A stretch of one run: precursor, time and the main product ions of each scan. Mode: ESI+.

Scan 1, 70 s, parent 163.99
Ion m/z: 63.71 64.29 83.49 97.35 120.25 163.99
Rel. Int.: 100 5 10 18 22 14

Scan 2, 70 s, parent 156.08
Ion m/z: 54.83 55.83 56.83 66.73 68.73 70.73 78.63 81.61 82.61 83.61 84.60 85.60 93.51 95.50 109.38 110.39
Rel. Int.: 26 6 54 8 5 22 6 46 74 100 9 5 47 14 5 45

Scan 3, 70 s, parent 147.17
Ion m/z: 56.83 84.58 84.62 85.61 102.44 130.25
Rel. Int.: 6 25 100 3 5 12

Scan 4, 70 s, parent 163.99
Ion m/z: 63.71 66.74 70.73 106.40 120.24 163.99
Rel. Int.: 100 5 10 5 30 4

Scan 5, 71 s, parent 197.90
Ion m/z: 70.73 74.69 81.51 81.61 83.49 84.62 85.04 137.19 138.17 139.17 153.08 155.08 179.96 181.93 197.90
Rel. Int.: 18 13 100 10 27 18 6 10 18 11 59 17 8 11 14

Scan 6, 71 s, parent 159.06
Ion m/z: 70.73 71.70 71.72 83.49 84.58 86.58 113.37 114.34 114.36 115.37 116.34 159.06
Rel. Int.: 100 2 5 2 4 4 79 15 3 3 2 9

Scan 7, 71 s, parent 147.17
Ion m/z: 56.83 84.58 85.61 102.44 130.25
Rel. Int.: 17 100 4 19 9

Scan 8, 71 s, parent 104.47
Ion m/z: 45.90 45.92 58.83 59.83 60.83 69.70 87.56 104.47
Rel. Int.: 5 1 19 3 41 4 5 100

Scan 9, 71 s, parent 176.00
Ion m/z: 70.73 71.72 86.58 113.37 114.34 114.36 115.37 116.34 159.06
Rel. Int.: 100 6 2 65 6 4 4 6 17

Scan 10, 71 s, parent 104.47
Ion m/z: 45.90 58.83 59.83 60.83 69.70 87.56 104.47
Rel. Int.: 6 18 3 45 3 3 100

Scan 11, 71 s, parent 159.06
Ion m/z: 56.83 61.75 70.73 86.58 96.48 112.38 113.37 114.34 159.06
Rel. Int.: 2 2 100 5 4 2 38 10 5

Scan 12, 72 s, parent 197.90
Ion m/z: 46.46 60.74 66.69 74.69 81.51 83.49 84.58 89.32 92.52 95.50 120.26 120.31 129.25 138.17 139.16 153.08 153.56 155.08 163.03 184.90
Rel. Int.: 3 16 15 16 23 15 16 4 4 12 13 16 20 56 15 100 4 15 6 15

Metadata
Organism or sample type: Pseudomonas aeruginosa
Instrument: timsTOF Pro
This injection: strain: isolate MHH16050; method: reversed-phase C18 LC-MS, ESI positive, timsTOF Pro; time: grown to OD600 about 2; material: bacterial cell pellet; medium: LB medium; extract: methanol
Title: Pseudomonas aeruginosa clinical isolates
